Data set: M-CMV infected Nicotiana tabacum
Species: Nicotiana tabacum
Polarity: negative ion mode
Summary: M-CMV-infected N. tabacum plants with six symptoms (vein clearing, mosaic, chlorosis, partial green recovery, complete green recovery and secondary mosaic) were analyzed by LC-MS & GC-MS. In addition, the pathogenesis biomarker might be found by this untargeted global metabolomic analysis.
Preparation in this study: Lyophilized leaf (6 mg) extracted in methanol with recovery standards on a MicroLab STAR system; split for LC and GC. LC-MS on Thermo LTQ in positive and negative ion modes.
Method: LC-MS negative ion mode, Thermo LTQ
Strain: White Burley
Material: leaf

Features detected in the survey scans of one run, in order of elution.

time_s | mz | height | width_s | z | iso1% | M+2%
68 | 122.0 | 7.6e3 | 3 | - | - | -
69 | 330.0 | 4.5e4 | 3 | 1 | 15 | 4
70 | 100.0 | 7.5e3 | 5 | - | - | -
70 | 218.1 | 2.3e5 | 1 | 1 | 9 | 5
70 | 246.8 | 3.2e4 | 2 | 1 | 12 | -
70 | 123.1 | 1.1e4 | 2 | - | - | -
70 | 203.2 | 7.9e3 | 2 | 1 | 15 | -
71 | 309.2 | 8.4e3 | 1 | 1 | 16 | 9
71 | 180.1 | 2.0e4 | 4 | 1 | 12 | -
71 | 150.1 | 7.6e3 | 5 | - | - | -
72 | 168.0 | 2.5e4 | 3 | 1 | 11 | -
74 | 187.0 | 2.7e4 | 3 | 1 | 10 | -
75 | 242.0 | 9.0e3 | 3 | 1 | 20 | -
76 | 244.0 | 1.2e4 | 3 | 1 | 14 | 8
79 | 328.9 | 7.4e3 | 2 | - | - | -
80 | 218.1 | 5.9e3 | 3 | - | - | -
82 | 243.1 | 3.2e5 | 2 | 1 | 10 | 2
82 | 487.0 | 3.0e4 | 2 | 1 | 20 | 6
82 | 111.0 | 2.3e4 | 2 | - | - | -
82 | 289.0 | 1.5e4 | 2 | 1 | 16 | 8
82 | 315.1 | 1.0e4 | 2 | 1 | 13 | 7
82 | 283.2 | 8.5e3 | 3 | 1 | 22 | -
82 | 342.8 | 5.7e3 | 2 | - | - | -
82 | 306.0 | 3.1e4 | 3 | 1 | 18 | 12
82 | 279.0 | 1.4e4 | 3 | 1 | 11 | -
83 | 377.0 | 1.7e4 | 2 | 1 | 15 | 5
83 | 133.0 | 5.4e5 | 2 | 1 | 7 | -
83 | 191.0 | 7.5e3 | 3 | - | - | -
84 | 130.1 | 5.7e4 | 2 | 1 | 10 | -
85 | 218.0 | 6.5e4 | 2 | 1 | 12 | 2
85 | 355.0 | 8.5e3 | 1 | 1 | 19 | -
86 | 236.9 | 1.1e4 | 2 | 1 | 10 | -
87 | 242.9 | 4.8e4 | 2 | 1 | 12 | 7
87 | 346.1 | 2.3e4 | 1 | 1 | 14 | 3
88 | 216.0 | 1.0e4 | 2 | - | - | -
88 | 166.0 | 6.2e3 | 3 | - | - | -
88 | 171.1 | 7.9e3 | 3 | - | - | -
90 | 285.1 | 8.4e3 | 2 | 1 | 20 | -
94 | 385.1 | 3.9e4 | 2 | 1 | 17 | 4
94 | 222.8 | 1.1e4 | 2 | - | - | -
